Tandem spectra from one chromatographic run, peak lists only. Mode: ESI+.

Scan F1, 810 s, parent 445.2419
strong (>30%): 445.241
medium (5-30%): 443.337 399.241 90.977 216.921 341.192 208.891 162.077 162.998 176.063 209.082
weak (<5%): 274.885 226.948 390.217 167.071 148.032 377.266 410.995

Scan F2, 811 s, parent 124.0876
strong (>30%): 124.088
weak (<5%): 83.063

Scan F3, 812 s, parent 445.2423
strong (>30%): 445.241
medium (5-30%): 90.978 443.323 216.924 399.233 341.197 400.244 226.949 80.947 264.932 399.266
weak (<5%): 442.994 82.948 292.821 442.335 401.745 206.884 258.817

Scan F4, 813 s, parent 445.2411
strong (>30%): 445.243
medium (5-30%): 443.294 216.923 80.948 443.337 264.907 206.903 399.245 400.246 329.010 400.954 353.232 275.081 426.778
weak (<5%): 227.958 420.994 162.993 238.920

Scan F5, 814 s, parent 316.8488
strong (>30%): 80.948
medium (5-30%): 90.978 158.968 148.933 190.977 82.946 172.992 107.967 161.931 249.919 315.156 120.988 147.118 299.222 190.907
weak (<5%): 269.815 134.985

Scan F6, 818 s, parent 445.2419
strong (>30%): 445.240
medium (5-30%): 218.922 216.926 90.977 399.227 80.950 400.246 381.822 441.361 443.191 343.172 401.234 135.003 281.848 101.072 170.989 171.032 211.020

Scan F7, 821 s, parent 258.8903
strong (>30%): 90.977
medium (5-30%): 80.948 140.986 121.077 216.124 190.084 257.136 257.263 189.078 218.863 236.039

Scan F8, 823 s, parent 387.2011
strong (>30%): 387.197 385.259
medium (5-30%): 80.948 216.925 82.947 90.969
weak (<5%): 316.980 385.216 348.986 218.920 252.928 358.244 329.197 344.990 165.004 184.893 342.206 379.993

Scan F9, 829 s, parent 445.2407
strong (>30%): 445.238
medium (5-30%): 158.966 443.304 80.947 226.950 341.194 276.997 171.046 292.835 294.978 206.891 186.218 223.062 318.206 399.233 402.899 442.997 443.255

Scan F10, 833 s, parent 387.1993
strong (>30%): 387.199 385.258 80.950
medium (5-30%): 216.930 341.198 218.914 82.946 329.174 90.970 382.200
weak (<5%): 285.175 317.206 341.177 273.023 162.925 175.041 287.073

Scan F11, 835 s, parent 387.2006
strong (>30%): 387.202
medium (5-30%): 385.259 341.195 216.930 135.000 82.946 342.787 213.107 385.397
weak (<5%): 340.934 349.275 216.889 341.146 140.106 317.098 272.999 307.104 348.761

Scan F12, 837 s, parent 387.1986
strong (>30%): 387.202 385.257
medium (5-30%): 80.948 216.931 218.924 347.870 134.989 90.977 114.895
weak (<5%): 213.017 322.270 328.997 320.063 346.972 190.045 292.007 341.179 82.943

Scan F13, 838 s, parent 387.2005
strong (>30%): 387.200 385.255
medium (5-30%): 90.976 216.923 341.193 218.917 385.200 219.065 279.087 176.116 113.097 132.987 320.973 218.132 344.162 145.076 217.064 331.220

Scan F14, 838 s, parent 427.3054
strong (>30%): 427.306
medium (5-30%): 90.976 91.026 190.900 403.013 155.801 409.237 135.007 384.976
weak (<5%): 259.100 226.950 266.965 291.099 132.980 227.955 158.965 184.888 190.971

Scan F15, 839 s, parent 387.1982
strong (>30%): 387.201 385.257
medium (5-30%): 341.195 216.925 218.918 90.978 80.948 163.001 82.945 319.999 270.978
weak (<5%): 135.004 244.080 151.000 206.886 348.951 227.076 217.919

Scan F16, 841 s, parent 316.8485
strong (>30%): 80.949
medium (5-30%): 90.975 148.936 315.246 258.824 134.981 148.983 278.151 190.901 168.947 150.937 250.060 286.090 269.878 315.185 249.000 201.967 177.993

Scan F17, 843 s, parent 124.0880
strong (>30%): 124.087
weak (<5%): 83.061

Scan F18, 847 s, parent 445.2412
strong (>30%): 445.242
medium (5-30%): 80.951 216.921 399.239 443.354 443.291 329.829 400.236 282.991 164.991 107.969 190.960 309.173 278.796 176.123 311.011 370.080 343.930

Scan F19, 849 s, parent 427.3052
strong (>30%): 427.303
medium (5-30%): 226.948 171.039 176.972 425.194 290.925 388.770 137.099 261.108 380.893 242.845 311.922 192.888 378.422
weak (<5%): 170.153 185.893 301.002 310.816

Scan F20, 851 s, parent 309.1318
strong (>30%): 309.134
medium (5-30%): 80.948 288.029 306.987 242.852 307.251 140.899 197.951 243.946 82.945

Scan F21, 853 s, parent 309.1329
strong (>30%): 309.132
medium (5-30%): 140.900 82.947 268.306 80.948 265.053 268.286 158.909 165.081 142.962 222.977 175.028 307.123 178.877 263.023
weak (<5%): 185.102 292.255

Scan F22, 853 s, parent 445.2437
strong (>30%): 445.244
medium (5-30%): 443.289 399.234 226.949 218.894 443.333 163.036 363.023 176.063 208.888 378.898 277.107
weak (<5%): 203.064 308.968 186.957 358.927 216.922 304.180

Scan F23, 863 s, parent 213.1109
strong (>30%): 213.111
medium (5-30%): 130.084 170.193 203.242 171.199 126.019

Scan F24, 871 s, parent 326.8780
strong (>30%): 90.977 261.893
medium (5-30%): 158.969 279.907 186.227 216.925 232.916 325.314 228.900 261.074 284.298 210.883 281.965 281.172 325.212 184.984 192.869 233.894

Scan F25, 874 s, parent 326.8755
strong (>30%): 158.965 90.976
medium (5-30%): 90.959 240.878 209.115 132.991 138.120 233.899 261.896 118.962 262.895 140.963 190.907 307.009 325.286 206.881 279.886 80.949

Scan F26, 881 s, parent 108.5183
strong (>30%): 97.009 87.006 96.009 98.011 106.018 88.005
medium (5-30%): 101.010 105.018 100.016 90.948

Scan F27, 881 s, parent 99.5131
strong (>30%): 97.010 98.007
medium (5-30%): 88.005 89.002 87.004
weak (<5%): 74.937 96.010

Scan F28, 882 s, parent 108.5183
strong (>30%): 87.005 96.010 98.014
medium (5-30%): 97.009 106.015 86.010 100.015 88.005 95.014 95.028 77.994 104.038 99.949

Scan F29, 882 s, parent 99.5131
strong (>30%): 97.010
medium (5-30%): 88.004 98.008 96.010 87.005
weak (<5%): 90.952

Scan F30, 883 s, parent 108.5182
strong (>30%): 87.005 96.010
medium (5-30%): 98.012 105.017 104.017 99.947 97.011 106.018 81.932 99.012 88.007 95.036 98.943
weak (<5%): 97.952

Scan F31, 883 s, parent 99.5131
strong (>30%): 97.010
medium (5-30%): 96.012 88.005 98.009 78.999 87.005 97.032 78.025
weak (<5%): 96.980 77.978 88.024 83.996

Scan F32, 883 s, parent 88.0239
strong (>30%): 86.011 78.002

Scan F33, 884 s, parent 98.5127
strong (>30%): 96.011 87.003
medium (5-30%): 97.009 95.014 88.005 78.001 87.073
weak (<5%): 78.995

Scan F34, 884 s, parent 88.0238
strong (>30%): 86.008

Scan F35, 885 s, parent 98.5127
strong (>30%): 96.010 87.005
medium (5-30%): 97.011 78.000 86.984 88.952 95.007 90.947

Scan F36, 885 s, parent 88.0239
strong (>30%): 86.007 78.002 84.018
medium (5-30%): 81.934

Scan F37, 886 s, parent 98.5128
strong (>30%): 96.009 87.005
medium (5-30%): 97.011 90.948 77.999

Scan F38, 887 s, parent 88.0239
strong (>30%): 86.008 78.002 88.022

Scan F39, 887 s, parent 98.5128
strong (>30%): 87.005 96.010
medium (5-30%): 95.013 86.008 97.011 88.006
weak (<5%): 90.946 87.056

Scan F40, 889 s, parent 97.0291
strong (>30%): 87.005

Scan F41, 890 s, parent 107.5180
strong (>30%): 87.005 86.007 95.012 96.009
medium (5-30%): 97.011 105.031 104.002 98.013 88.021 97.954 99.005

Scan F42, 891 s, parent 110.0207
strong (>30%): 87.005 96.010
medium (5-30%): 99.014 98.015 97.012 110.021 105.016 78.000
weak (<5%): 99.947

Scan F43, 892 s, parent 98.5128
strong (>30%): 87.005 96.010
medium (5-30%): 95.013
weak (<5%): 78.000

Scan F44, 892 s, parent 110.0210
strong (>30%): 87.005 96.010 99.014
medium (5-30%): 98.014 105.014 110.021
weak (<5%): 95.012 78.000 99.948

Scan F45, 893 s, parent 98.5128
strong (>30%): 96.010 87.005
medium (5-30%): 90.949 86.007
weak (<5%): 97.010 77.998

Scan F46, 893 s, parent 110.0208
strong (>30%): 87.005 96.010
medium (5-30%): 99.014 98.015 110.021 77.999 86.008 105.015
weak (<5%): 95.013 99.949

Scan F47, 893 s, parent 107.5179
strong (>30%): 95.013 87.005 86.007
medium (5-30%): 96.011 89.939 98.016 88.953 97.944 97.009

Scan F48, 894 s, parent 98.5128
strong (>30%): 87.005 96.010
medium (5-30%): 86.008 90.948 95.012
weak (<5%): 78.000 88.005

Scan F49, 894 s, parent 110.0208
strong (>30%): 87.005 96.010
medium (5-30%): 99.013 110.021 98.015 78.000 105.015
weak (<5%): 86.008

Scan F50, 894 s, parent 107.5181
strong (>30%): 86.008 95.013
medium (5-30%): 87.006 96.012 89.007 85.942 94.974 88.936
weak (<5%): 93.022

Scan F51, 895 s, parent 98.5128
strong (>30%): 87.005 96.010
medium (5-30%): 86.007 77.999 95.014

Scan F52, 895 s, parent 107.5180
strong (>30%): 86.008 95.014 87.006 98.015 96.010
medium (5-30%): 84.016 88.950 89.950 99.012 96.953
weak (<5%): 98.120

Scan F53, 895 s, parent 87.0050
strong (>30%): 87.007 77.001

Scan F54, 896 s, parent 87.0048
strong (>30%): 87.006 86.007
medium (5-30%): 87.040

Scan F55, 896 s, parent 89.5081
strong (>30%): 87.005
medium (5-30%): 86.007 77.999

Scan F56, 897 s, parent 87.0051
strong (>30%): 87.005
medium (5-30%): 78.000
weak (<5%): 74.938

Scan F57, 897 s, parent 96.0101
strong (>30%): 87.005 96.010
medium (5-30%): 86.008 90.949

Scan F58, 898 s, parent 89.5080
strong (>30%): 87.005
medium (5-30%): 86.006 88.007 78.005 76.934

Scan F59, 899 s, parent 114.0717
strong (>30%): 90.949
medium (5-30%): 99.007 98.010 100.944 89.004 108.961 98.947 107.012 92.951
weak (<5%): 74.940 88.954 103.944

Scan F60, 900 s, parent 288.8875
strong (>30%): 282.886 226.894 190.874 208.883
medium (5-30%): 264.876 215.903 281.888 189.871 246.862 283.882 156.867 218.876 241.889 191.874 200.882 212.921 264.921 224.898

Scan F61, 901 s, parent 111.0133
strong (>30%): 87.005 96.010
medium (5-30%): 99.015 78.000 99.947
weak (<5%): 90.948

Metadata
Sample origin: Mus musculus
Instrument: Bruker impact HD (Q-TOF)
Preparation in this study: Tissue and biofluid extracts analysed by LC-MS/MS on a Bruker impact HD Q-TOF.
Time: embryonic day 17.5
Treatment: poly(I:C) (maternal immune stimulation)
Material: serum
Data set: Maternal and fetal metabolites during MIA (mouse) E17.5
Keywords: Microbiome, pregnancy, fetomaternal
